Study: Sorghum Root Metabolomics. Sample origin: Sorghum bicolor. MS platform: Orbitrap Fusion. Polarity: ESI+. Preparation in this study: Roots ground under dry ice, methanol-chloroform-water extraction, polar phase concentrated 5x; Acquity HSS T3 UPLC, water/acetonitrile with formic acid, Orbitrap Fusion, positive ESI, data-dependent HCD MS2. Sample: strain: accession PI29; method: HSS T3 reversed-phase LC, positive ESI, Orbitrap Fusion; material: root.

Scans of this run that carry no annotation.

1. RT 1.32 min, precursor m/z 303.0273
134.999 3
190.004 6
190.989 32
218.984 100
233.011 35

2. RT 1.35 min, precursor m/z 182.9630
105.003 5
116.988 6
134.998 69
144.983 9
153.009 36
162.993 100

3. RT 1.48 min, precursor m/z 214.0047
80.032 5
94.106 5
134.998 17
144.983 11
153.010 8
162.993 91
165.952 16
172.978 6
175.936 12
190.988 100
193.947 45

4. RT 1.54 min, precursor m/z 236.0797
149.011 32
162.043 100
177.066 19
202.952 2

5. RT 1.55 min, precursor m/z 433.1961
133.016 2
149.011 51
162.043 9
177.066 21
192.090 6
212.843 3
236.080 100
253.055 8
281.050 4

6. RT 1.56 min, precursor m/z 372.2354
95.060 35
154.134 100
175.119 6
198.124 76

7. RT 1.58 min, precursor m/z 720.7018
122.924 5
196.868 18
212.842 100
214.841 6
248.883 5
264.855 37
280.829 37
296.803 5
332.844 9
348.816 14
354.773 7
356.770 10
370.749 6
372.744 8

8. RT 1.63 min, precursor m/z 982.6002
122.924 78
190.911 34
206.885 90
206.908 4
251.029 7
258.899 21
274.873 100
290.847 43
292.845 4
342.858 6
358.832 6
386.271 3
426.822 5

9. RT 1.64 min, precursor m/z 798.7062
122.924 100
124.922 9
190.912 46
206.886 68
208.884 17
208.973 6
235.057 5
251.030 8
258.899 24
274.873 54
276.872 9
290.847 14
292.843 7
394.979 6

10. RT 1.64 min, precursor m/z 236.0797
149.011 27
162.043 100
177.066 21

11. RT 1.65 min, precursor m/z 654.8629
122.924 4
206.885 2
235.056 24
251.030 100

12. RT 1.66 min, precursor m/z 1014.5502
81.052 4
122.924 41
190.912 15
206.886 100
208.972 13
222.988 13
251.032 5
274.873 46
288.080 4
290.847 46
344.999 11

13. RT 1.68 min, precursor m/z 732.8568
122.924 9
124.922 3
192.998 7
206.883 5
208.972 30
212.851 3
222.988 36
224.988 4
261.928 8
329.025 25
344.998 100
345.046 5
471.482 4

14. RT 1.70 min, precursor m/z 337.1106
116.070 7
123.055 8
146.044 5
158.081 10
186.076 6
204.086 8
218.101 5
232.118 11
294.059 5
337.110 100

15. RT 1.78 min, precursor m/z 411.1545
104.107 100
112.050 71
184.064 77

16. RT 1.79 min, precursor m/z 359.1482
86.096 3
104.107 25
116.070 2
130.122 4
176.091 5
176.103 7
176.128 30
184.064 100
185.067 2

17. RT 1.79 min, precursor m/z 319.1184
104.107 37
136.061 20
184.064 100

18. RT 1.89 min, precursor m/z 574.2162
102.055 2
104.052 31
118.086 3
131.070 11
133.032 45
148.062 2
150.058 100
163.097 3

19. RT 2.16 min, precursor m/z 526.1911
90.505 5
100.420 8
109.182 7
114.172 7
120.080 100
147.328 6
166.086 60
173.486 6
173.503 16
173.518 7
199.198 6

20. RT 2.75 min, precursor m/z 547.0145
216.992 35
235.003 28
239.013 25
264.992 12
267.008 28
283.003 40
285.019 12
292.986 18
301.012 18
310.998 98
329.008 41
336.977 45
354.988 87
372.998 100

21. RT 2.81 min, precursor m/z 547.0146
173.002 10
216.992 35
235.003 31
239.013 28
264.992 10
267.008 31
283.002 42
292.986 15
301.014 14
310.997 100
329.008 40
336.977 41
354.988 93
372.998 93

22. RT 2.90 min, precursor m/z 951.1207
202.107 4
291.037 2
315.221 2
344.068 4
362.077 25
403.092 8
421.859 2
456.120 6
474.129 20
492.058 4
492.140 100
532.030 2

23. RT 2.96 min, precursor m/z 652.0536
202.107 14
247.050 9
260.009 7
274.038 6
291.040 7
292.051 7
344.067 11
345.047 5
362.077 57
403.093 17
419.073 8
456.119 16
474.130 30
492.140 100

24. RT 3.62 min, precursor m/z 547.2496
90.055 9
116.034 3
120.081 2
133.075 2
151.161 2
166.085 3
174.113 3
184.097 10
202.107 23
220.118 100

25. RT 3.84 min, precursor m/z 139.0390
80.945 17
98.955 10
103.160 5
114.364 6
116.966 100

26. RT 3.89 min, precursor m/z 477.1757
103.913 4
120.901 4
258.065 11
276.075 100
294.085 11

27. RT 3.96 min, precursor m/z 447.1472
86.096 7
147.943 4
285.077 7
315.105 11
447.147 100

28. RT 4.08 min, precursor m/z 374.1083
124.039 7
127.040 8
211.076 15
239.070 7
240.078 19
251.071 13
268.073 22
279.063 12
283.096 68
285.076 11
299.091 100
301.109 8
311.091 45
329.101 29

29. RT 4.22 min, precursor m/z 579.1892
205.870 5
255.065 39
447.149 8
456.380 5
579.189 100

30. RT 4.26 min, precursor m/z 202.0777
86.096 100
110.277 4
132.101 19
173.498 8
173.517 12
